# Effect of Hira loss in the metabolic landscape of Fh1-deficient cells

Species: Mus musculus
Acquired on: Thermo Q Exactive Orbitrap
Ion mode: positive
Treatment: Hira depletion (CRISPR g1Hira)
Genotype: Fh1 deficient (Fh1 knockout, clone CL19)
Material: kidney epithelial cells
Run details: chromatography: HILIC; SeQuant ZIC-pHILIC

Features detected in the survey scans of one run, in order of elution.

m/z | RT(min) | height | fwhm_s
706.081 | 14.04 | 1.4e6 | 13
706.511 | 14.04 | 6.4e5 | 19
483.991 | 14.04 | 3.3e5 | 34
705.795 | 14.06 | 4.1e5 | 9
618.574 | 14.06 | 3.8e5 | 18
285.182 | 14.06 | 2.1e5 | 23
823.426 | 14.08 | 4.1e5 | 11
830.859 | 14.08 | 3.8e5 | 8
88.076 | 14.10 | 2.0e6 | 12
706.367 | 14.10 | 9.7e5 | 32
168.113 | 14.10 | 3.2e5 | 34
212.060 | 14.10 | 2.7e5 | 7
212.126 | 14.10 | 2.3e5 | 6
598.067 | 14.12 | 1.3e6 | 8
212.109 | 14.12 | 1.0e6 | 122
714.893 | 14.12 | 4.4e5 | 9
405.009 | 14.12 | 3.3e5 | 9
216.632 | 14.14 | 2.1e6 | 12
432.256 | 14.14 | 3.9e5 | 12
422.036 | 14.14 | 3.3e5 | 9
212.075 | 14.14 | 2.7e5 | 14
603.022 | 14.14 | 2.2e5 | 8
414.259 | 14.16 | 4.3e5 | 132
123.594 | 14.16 | 3.4e5 | 7
831.446 | 14.16 | 2.7e5 | 13
261.159 | 14.16 | 2.2e5 | 18
705.938 | 14.20 | 8.7e5 | 64
706.653 | 14.20 | 4.0e5 | 20
247.226 | 14.20 | 2.3e5 | 28
199.180 | 14.20 | 2.2e5 | 27
830.944 | 14.22 | 4.7e5 | 25
619.820 | 14.22 | 2.7e5 | 15
138.066 | 14.24 | 2.4e5 | 8
258.153 | 14.24 | 2.0e5 | 43
102.128 | 14.26 | 1.1e6 | 7
714.641 | 14.28 | 4.2e5 | 13
130.159 | 14.28 | 2.2e5 | 20
714.891 | 14.30 | 2.8e5 | 11
618.448 | 14.32 | 5.9e5 | 20
830.775 | 14.32 | 3.9e5 | 6
831.363 | 14.32 | 3.7e5 | 7
823.426 | 14.32 | 2.6e5 | 11
176.092 | 14.32 | 2.3e5 | 13
88.076 | 14.34 | 2.1e6 | 28
332.999 | 14.34 | 6.2e5 | 247
212.073 | 14.34 | 3.0e5 | 43
198.124 | 14.34 | 3.0e5 | 76
212.078 | 14.36 | 5.5e5 | 8
190.050 | 14.36 | 2.4e5 | 30
256.165 | 14.36 | 2.1e5 | 32
779.425 | 14.38 | 2.8e5 | 11
706.652 | 14.39 | 3.6e5 | 7
332.185 | 14.39 | 3.0e5 | 69
714.724 | 14.41 | 6.6e5 | 7
831.026 | 14.41 | 5.0e5 | 11
98.983 | 14.43 | 4.5e5 | 6
242.158 | 14.43 | 2.0e5 | 22
230.140 | 14.43 | 2.0e5 | 8
767.102 | 14.45 | 2.0e5 | 18
455.080 | 14.49 | 4.5e5 | 8
120.102 | 14.51 | 2.1e5 | 37
151.087 | 14.51 | 2.0e5 | 46
830.858 | 14.55 | 4.1e5 | 14
831.277 | 14.57 | 6.0e5 | 5
767.334 | 14.57 | 2.1e5 | 13
271.165 | 14.57 | 2.0e5 | 19
428.275 | 14.59 | 4.1e5 | 126
212.060 | 14.59 | 2.1e5 | 15
279.159 | 14.61 | 8.1e5 | 244
291.640 | 14.61 | 3.6e5 | 8
382.200 | 14.63 | 8.6e5 | 68
714.640 | 14.63 | 3.9e5 | 14
122.081 | 14.63 | 3.2e5 | 55
432.279 | 14.63 | 2.0e5 | 11
619.947 | 14.63 | 2.0e5 | 13
270.148 | 14.65 | 1.3e6 | 143
823.594 | 14.65 | 3.4e5 | 9
230.635 | 14.65 | 2.1e5 | 8
212.120 | 14.67 | 2.3e5 | 13
620.071 | 14.67 | 2.1e5 | 25
315.158 | 14.69 | 2.1e6 | 77
157.170 | 14.69 | 9.5e5 | 190
84.081 | 14.69 | 5.6e5 | 16
129.102 | 14.69 | 5.4e5 | 18
216.095 | 14.69 | 2.0e5 | 47
128.070 | 14.71 | 5.1e5 | 123
399.144 | 14.71 | 4.6e5 | 26
323.174 | 14.71 | 3.9e5 | 34
406.189 | 14.71 | 3.2e5 | 23
285.147 | 14.71 | 2.1e5 | 44
300.194 | 14.73 | 7.5e5 | 22
212.078 | 14.73 | 5.1e5 | 23
714.975 | 14.73 | 4.8e5 | 7
169.094 | 14.73 | 2.8e5 | 13
170.117 | 14.73 | 2.1e5 | 14
146.165 | 14.73 | 2.1e5 | 11
89.107 | 14.75 | 7.5e5 | 46
149.117 | 14.75 | 2.7e5 | 50
559.157 | 14.75 | 2.7e5 | 20
244.190 | 14.75 | 2.0e5 | 15
377.941 | 14.77 | 4.2e5 | 13
425.177 | 14.77 | 4.0e5 | 41
823.760 | 14.77 | 3.5e5 | 8
767.490 | 14.77 | 2.6e5 | 7
136.087 | 14.78 | 2.7e5 | 39
360.914 | 14.78 | 2.5e5 | 12
151.050 | 14.78 | 2.1e5 | 22
212.176 | 14.78 | 2.1e5 | 35
336.147 | 14.78 | 2.0e5 | 6
195.122 | 14.80 | 2.9e5 | 21
180.086 | 14.80 | 2.7e5 | 22
132.065 | 14.80 | 2.1e5 | 61
212.113 | 14.82 | 5.3e5 | 20
98.983 | 14.82 | 4.1e5 | 8
243.137 | 14.82 | 3.7e5 | 107
578.273 | 14.82 | 2.6e5 | 30
188.092 | 14.82 | 2.1e5 | 16
857.363 | 14.82 | 2.0e5 | 8
74.097 | 14.84 | 1.7e6 | 50
348.028 | 14.84 | 3.1e5 | 105
187.097 | 14.84 | 2.2e5 | 21
105.066 | 14.84 | 2.1e5 | 20
98.984 | 14.86 | 6.3e5 | 28
221.138 | 14.86 | 2.2e5 | 68
831.363 | 14.88 | 2.5e5 | 8
830.694 | 14.88 | 2.1e5 | 13
714.892 | 14.90 | 3.0e5 | 9
212.114 | 14.94 | 3.5e5 | 28
621.567 | 14.94 | 2.6e5 | 6
706.653 | 14.98 | 3.1e5 | 9
175.127 | 15.00 | 7.4e5 | 15
116.071 | 15.00 | 5.9e5 | 25
831.026 | 15.00 | 3.5e5 | 12
197.101 | 15.00 | 2.2e5 | 9
130.097 | 15.02 | 5.5e5 | 19
158.092 | 15.02 | 4.8e5 | 15
176.116 | 15.04 | 1.4e6 | 14
706.510 | 15.04 | 3.2e5 | 9
714.555 | 15.04 | 3.0e5 | 6
70.065 | 15.04 | 2.0e5 | 9
618.448 | 15.06 | 3.2e5 | 13
831.193 | 15.06 | 3.1e5 | 16
714.641 | 15.06 | 2.7e5 | 8
714.723 | 15.08 | 3.8e5 | 13
827.920 | 15.10 | 2.1e5 | 12
252.163 | 15.12 | 1.5e6 | 15
127.098 | 15.12 | 2.9e5 | 19
621.191 | 15.12 | 2.5e5 | 12
253.179 | 15.14 | 2.9e5 | 37
137.115 | 15.14 | 2.8e5 | 7
830.943 | 15.15 | 5.1e5 | 15
706.224 | 15.15 | 4.9e5 | 20
189.134 | 15.17 | 1.4e6 | 12
109.076 | 15.17 | 3.4e5 | 89
823.594 | 15.17 | 2.9e5 | 14
212.127 | 15.17 | 2.0e5 | 36
84.064 | 15.19 | 2.3e5 | 11
710.075 | 15.21 | 4.1e5 | 7
709.789 | 15.21 | 4.1e5 | 16
706.366 | 15.21 | 3.3e5 | 6
714.808 | 15.21 | 3.1e5 | 7
767.102 | 15.21 | 2.1e5 | 14
212.117 | 15.23 | 2.8e5 | 40
154.086 | 15.23 | 2.0e5 | 22
205.143 | 15.25 | 4.6e5 | 60
714.640 | 15.25 | 3.1e5 | 4
271.165 | 15.25 | 2.1e5 | 29
88.076 | 15.27 | 1.9e6 | 22
114.091 | 15.29 | 1.2e6 | 40
831.111 | 15.29 | 4.3e5 | 11
300.645 | 15.33 | 3.6e5 | 21
714.558 | 15.33 | 3.1e5 | 11
98.983 | 15.35 | 7.0e5 | 22
164.067 | 15.35 | 3.1e5 | 67
225.134 | 15.35 | 2.0e5 | 19
388.196 | 15.35 | 2.0e5 | 16
254.994 | 15.41 | 2.0e5 | 19
710.219 | 15.45 | 4.1e5 | 21
827.919 | 15.45 | 2.3e5 | 11
360.047 | 15.49 | 3.1e5 | 22
486.280 | 15.49 | 2.5e5 | 15
706.224 | 15.51 | 4.3e5 | 7
706.510 | 15.51 | 2.5e5 | 7
212.078 | 15.53 | 5.5e5 | 4
709.932 | 15.53 | 4.0e5 | 6
173.092 | 15.53 | 2.4e5 | 27
689.047 | 15.55 | 2.0e5 | 13
171.149 | 15.59 | 7.8e5 | 95
617.822 | 15.59 | 5.3e5 | 14
291.640 | 15.60 | 3.8e5 | 14
830.944 | 15.60 | 3.2e5 | 11
370.233 | 15.60 | 2.5e5 | 39
124.087 | 15.62 | 2.2e6 | 7
710.363 | 15.62 | 4.0e5 | 11
831.024 | 15.62 | 3.9e5 | 6
249.123 | 15.62 | 1.9e5 | 29
618.322 | 15.64 | 3.1e5 | 20
316.161 | 15.64 | 2.6e5 | 26
212.072 | 15.64 | 2.6e5 | 29
828.254 | 15.66 | 2.9e5 | 12
169.097 | 15.66 | 2.8e5 | 65
275.258 | 15.66 | 2.5e5 | 95
117.066 | 15.66 | 2.3e5 | 19
767.334 | 15.68 | 2.4e5 | 9
385.196 | 15.68 | 2.0e5 | 29
617.696 | 15.70 | 3.8e5 | 19
706.367 | 15.72 | 2.8e5 | 11
88.076 | 15.74 | 1.8e6 | 14
705.937 | 15.74 | 3.1e5 | 19
212.068 | 15.76 | 2.2e5 | 30
139.018 | 15.78 | 2.7e5 | 73
151.050 | 15.78 | 2.5e5 | 27
297.159 | 15.80 | 2.6e5 | 35
198.113 | 15.80 | 2.1e5 | 19
621.442 | 15.84 | 3.2e5 | 15
74.097 | 15.86 | 1.4e6 | 68
149.023 | 15.86 | 1.0e6 | 63
141.066 | 15.86 | 5.6e5 | 63
144.065 | 15.86 | 5.4e5 | 66
146.081 | 15.86 | 4.9e5 | 60
156.138 | 15.86 | 3.6e5 | 22
166.086 | 15.86 | 3.3e5 | 55
167.101 | 15.86 | 3.1e5 | 12
125.090 | 15.86 | 2.5e5 | 7
180.102 | 15.86 | 2.3e5 | 18
332.005 | 15.88 | 5.8e5 | 65
710.361 | 15.88 | 2.7e5 | 7
828.421 | 15.88 | 2.1e5 | 18
212.121 | 15.88 | 2.0e5 | 25
617.822 | 15.90 | 5.1e5 | 13
399.144 | 15.90 | 4.2e5 | 56
299.162 | 15.90 | 2.2e5 | 23
136.076 | 15.92 | 8.2e5 | 70
177.054 | 15.92 | 4.0e5 | 65
149.071 | 15.92 | 4.0e5 | 116
388.253 | 15.92 | 2.7e5 | 63
432.280 | 15.92 | 2.3e5 | 26
831.277 | 15.92 | 2.1e5 | 15
142.050 | 15.94 | 2.1e5 | 65
330.008 | 15.96 | 1.6e6 | 318
276.195 | 15.96 | 1.0e6 | 63
212.078 | 15.96 | 4.8e5 | 14
372.065 | 15.96 | 4.7e5 | 61
91.054 | 15.96 | 2.3e5 | 64
88.076 | 15.98 | 2.1e6 | 9
168.069 | 15.98 | 3.5e5 | 49
126.103 | 15.98 | 3.3e5 | 67
814.144 | 15.98 | 2.8e5 | 6
137.115 | 15.98 | 2.4e5 | 35
710.220 | 15.99 | 2.4e5 | 15
831.111 | 16.01 | 3.3e5 | 6
257.933 | 16.03 | 9.4e5 | 13
235.154 | 16.03 | 2.8e5 | 40
617.946 | 16.05 | 6.3e5 | 13
831.027 | 16.09 | 3.5e5 | 7
828.254 | 16.09 | 2.4e5 | 15
190.957 | 16.09 | 2.3e5 | 25
207.065 | 16.09 | 2.1e5 | 36
328.011 | 16.11 | 1.7e6 | 66
251.000 | 16.11 | 1.6e6 | 66
277.199 | 16.13 | 2.5e5 | 33
618.198 | 16.15 | 4.7e5 | 20
110.060 | 16.15 | 2.5e5 | 16
354.925 | 16.17 | 4.5e5 | 13
101.060 | 16.17 | 3.1e5 | 63
202.180 | 16.17 | 2.7e5 | 66
221.138 | 16.17 | 2.4e5 | 63
337.898 | 16.19 | 1.3e6 | 12
621.568 | 16.19 | 2.3e5 | 23
342.854 | 16.19 | 2.3e5 | 11
384.221 | 16.21 | 4.7e5 | 62
200.173 | 16.21 | 4.4e5 | 65
706.081 | 16.21 | 2.9e5 | 11
188.958 | 16.21 | 2.0e5 | 13
220.182 | 16.23 | 2.2e5 | 43
710.218 | 16.23 | 2.0e5 | 7
621.317 | 16.23 | 1.9e5 | 14
364.836 | 16.23 | 1.9e5 | 12
252.997 | 16.25 | 1.0e6 | 320
149.117 | 16.25 | 3.5e5 | 31
107.070 | 16.25 | 2.1e5 | 9
111.055 | 16.29 | 6.0e5 | 66
709.790 | 16.29 | 3.3e5 | 20
99.055 | 16.29 | 3.1e5 | 14
81.017 | 16.29 | 2.0e5 | 16
262.143 | 16.29 | 2.0e5 | 19
151.087 | 16.29 | 2.0e5 | 41
74.097 | 16.31 | 2.4e6 | 22
143.081 | 16.31 | 2.3e6 | 66
287.221 | 16.31 | 2.0e6 | 67
102.128 | 16.31 | 1.9e6 | 66
125.071 | 16.31 | 1.7e6 | 53
113.071 | 16.31 | 1.3e6 | 54
241.154 | 16.31 | 1.2e6 | 62
111.117 | 16.31 | 1.1e6 | 66
126.055 | 16.31 | 9.7e5 | 63
86.060 | 16.31 | 8.2e5 | 196
88.112 | 16.31 | 8.2e5 | 60
92.071 | 16.31 | 7.5e5 | 52
135.101 | 16.31 | 5.2e5 | 16
100.076 | 16.31 | 4.9e5 | 36
89.071 | 16.31 | 4.6e5 | 8
128.082 | 16.31 | 4.5e5 | 48
374.062 | 16.31 | 4.4e5 | 60
300.645 | 16.31 | 4.4e5 | 55
122.081 | 16.31 | 3.9e5 | 52
183.078 | 16.31 | 3.8e5 | 34
123.040 | 16.31 | 3.8e5 | 61
109.076 | 16.31 | 3.8e5 | 66
198.124 | 16.31 | 3.7e5 | 65
141.113 | 16.31 | 3.2e5 | 26
127.086 | 16.31 | 3.1e5 | 63
168.113 | 16.31 | 3.0e5 | 61
271.143 | 16.31 | 2.9e5 | 31
100.039 | 16.31 | 2.9e5 | 9
102.055 | 16.31 | 2.8e5 | 16
224.185 | 16.31 | 2.8e5 | 14
358.049 | 16.31 | 2.8e5 | 92
117.091 | 16.31 | 2.6e5 | 12
191.128 | 16.31 | 2.5e5 | 13
142.097 | 16.31 | 2.4e5 | 16
152.128 | 16.31 | 2.4e5 | 7
86.071 | 16.31 | 2.3e5 | 7
86.096 | 16.31 | 2.3e5 | 7
223.096 | 16.31 | 2.3e5 | 62
340.122 | 16.31 | 2.2e5 | 7
138.066 | 16.31 | 2.2e5 | 25
181.097 | 16.31 | 2.2e5 | 12
187.097 | 16.31 | 2.2e5 | 12
153.066 | 16.31 | 2.2e5 | 8
167.081 | 16.31 | 2.1e5 | 8
155.107 | 16.31 | 2.1e5 | 19
154.086 | 16.31 | 2.0e5 | 58
84.081 | 16.31 | 2.0e5 | 9
344.034 | 16.33 | 9.1e5 | 65
217.107 | 16.33 | 4.7e5 | 63
305.251 | 16.35 | 1.0e6 | 70
323.174 | 16.35 | 4.3e5 | 59
139.050 | 16.35 | 4.0e5 | 18
386.206 | 16.35 | 3.2e5 | 19
617.821 | 16.35 | 3.2e5 | 14
831.027 | 16.35 | 3.1e5 | 9
212.118 | 16.37 | 2.2e5 | 14
209.069 | 16.39 | 2.0e5 | 13
261.159 | 16.39 | 2.0e5 | 18
346.031 | 16.41 | 8.7e5 | 65
828.086 | 16.41 | 2.4e5 | 9
300.194 | 16.44 | 9.1e5 | 19
218.186 | 16.44 | 5.7e5 | 24
461.138 | 16.46 | 3.7e5 | 16
262.907 | 16.46 | 3.3e5 | 36
462.145 | 16.46 | 2.2e5 | 22
656.251 | 16.48 | 6.0e5 | 19
406.189 | 16.48 | 4.8e5 | 24
288.225 | 16.48 | 3.8e5 | 65
193.095 | 16.48 | 3.1e5 | 16
143.040 | 16.48 | 3.1e5 | 62
421.173 | 16.48 | 3.0e5 | 24
219.174 | 16.50 | 5.5e5 | 257
339.620 | 16.50 | 4.8e5 | 20
706.081 | 16.50 | 3.1e5 | 8
212.130 | 16.50 | 2.0e5 | 12
88.076 | 16.54 | 1.6e6 | 11
275.103 | 16.54 | 7.7e5 | 53
216.066 | 16.54 | 3.7e5 | 32
212.075 | 16.54 | 2.1e5 | 8
72.081 | 16.56 | 1.8e6 | 27
236.112 | 16.56 | 2.3e5 | 28
129.138 | 16.58 | 5.5e5 | 32
405.199 | 16.60 | 1.5e6 | 29
830.943 | 16.60 | 2.6e5 | 4
139.050 | 16.60 | 2.3e5 | 5
582.273 | 16.60 | 2.0e5 | 7
106.971 | 16.62 | 1.5e6 | 5
136.087 | 16.62 | 3.0e5 | 15
140.971 | 16.62 | 2.2e5 | 6
213.109 | 16.62 | 2.1e5 | 7
164.930 | 16.64 | 1.1e6 | 13
142.948 | 16.64 | 8.8e5 | 8
215.125 | 16.64 | 8.2e5 | 25
173.078 | 16.64 | 3.1e5 | 7
362.023 | 16.64 | 3.0e5 | 8
296.051 | 16.66 | 9.0e5 | 15
186.912 | 16.66 | 6.6e5 | 17
204.922 | 16.66 | 4.3e5 | 8
199.094 | 16.66 | 2.4e5 | 7
257.136 | 16.66 | 2.3e5 | 9
256.059 | 16.68 | 1.3e6 | 17
208.001 | 16.68 | 5.5e5 | 8
266.897 | 16.68 | 4.5e5 | 15
227.125 | 16.68 | 3.1e5 | 13
243.120 | 16.68 | 2.5e5 | 14
128.948 | 16.70 | 2.4e6 | 16
128.947 | 16.70 | 1.1e6 | 6
229.141 | 16.70 | 9.5e5 | 26
226.904 | 16.70 | 7.4e5 | 18
273.167 | 16.70 | 4.5e5 | 38
128.943 | 16.70 | 4.4e5 | 15
594.832 | 16.70 | 2.4e5 | 11
209.942 | 16.70 | 2.4e5 | 6
